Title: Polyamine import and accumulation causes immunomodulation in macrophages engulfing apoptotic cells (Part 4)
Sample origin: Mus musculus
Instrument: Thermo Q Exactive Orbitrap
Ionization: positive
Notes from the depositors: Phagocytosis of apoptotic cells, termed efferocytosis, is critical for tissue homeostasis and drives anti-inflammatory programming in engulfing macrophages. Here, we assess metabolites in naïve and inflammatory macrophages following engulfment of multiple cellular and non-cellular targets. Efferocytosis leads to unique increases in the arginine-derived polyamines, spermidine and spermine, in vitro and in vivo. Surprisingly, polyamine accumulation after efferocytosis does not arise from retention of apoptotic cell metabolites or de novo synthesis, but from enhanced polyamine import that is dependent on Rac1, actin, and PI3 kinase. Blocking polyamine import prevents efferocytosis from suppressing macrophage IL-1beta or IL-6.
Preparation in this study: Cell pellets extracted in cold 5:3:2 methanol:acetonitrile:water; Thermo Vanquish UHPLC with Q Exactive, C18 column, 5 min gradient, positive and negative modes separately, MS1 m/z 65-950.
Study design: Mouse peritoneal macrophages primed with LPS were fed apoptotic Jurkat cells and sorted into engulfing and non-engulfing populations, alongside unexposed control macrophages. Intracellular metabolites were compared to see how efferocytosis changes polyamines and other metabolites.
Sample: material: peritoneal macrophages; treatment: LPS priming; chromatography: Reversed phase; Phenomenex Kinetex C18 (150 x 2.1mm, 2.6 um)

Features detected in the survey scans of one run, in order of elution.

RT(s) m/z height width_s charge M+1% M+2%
152 263.236 3.9e4 2 - - -
152 813.682 3.6e4 23 - - -
152 512.414 3.5e4 2 - - -
152 724.525 2.8e4 17 - - -
153 468.389 3.6e4 2 - - -
153 758.567 3.2e4 10 - - -
153 103.087 2.0e4 5 - - -
153 74.061 3.9e5 2 - - -
153 242.247 1.0e5 2 1 22 -
153 113.067 5.1e4 6 - - -
153 336.325 5.0e4 3 - - -
153 424.362 3.4e4 2 - - -
153 530.286 5.6e4 4 1 34 -
153 380.336 3.5e4 3 - - -
154 71.061 1.4e6 3 - - -
154 68.050 4.7e5 12 - - -
154 86.037 4.0e4 21 - - -
154 99.059 2.3e4 6 - - -
154 110.020 2.1e5 20 - - -
154 336.310 4.2e4 2 - - -
154 364.341 2.5e4 2 - - -
154 422.346 2.4e4 2 - - -
154 319.283 2.2e4 2 - - -
154 275.257 2.1e4 2 - - -
155 100.076 7.6e4 5 - - -
155 352.320 6.7e4 3 1 39 -
155 397.378 2.4e4 3 - - -
155 74.061 4.2e5 3 1 4 -
155 83.064 3.1e5 2 - - -
155 83.059 2.3e5 6 - - -
155 102.068 2.0e4 12 - - -
156 340.347 2.3e4 8 - - -
157 124.051 4.7e5 8 - - -
157 76.040 1.2e6 4 - - -
157 113.067 4.5e4 3 - - -
157 528.307 2.0e4 6 1 45 -
158 268.263 2.7e5 2 1 17 -
158 110.020 2.4e5 28 - - -
160 76.040 1.3e6 5 - - -
160 71.061 1.3e6 3 - - -
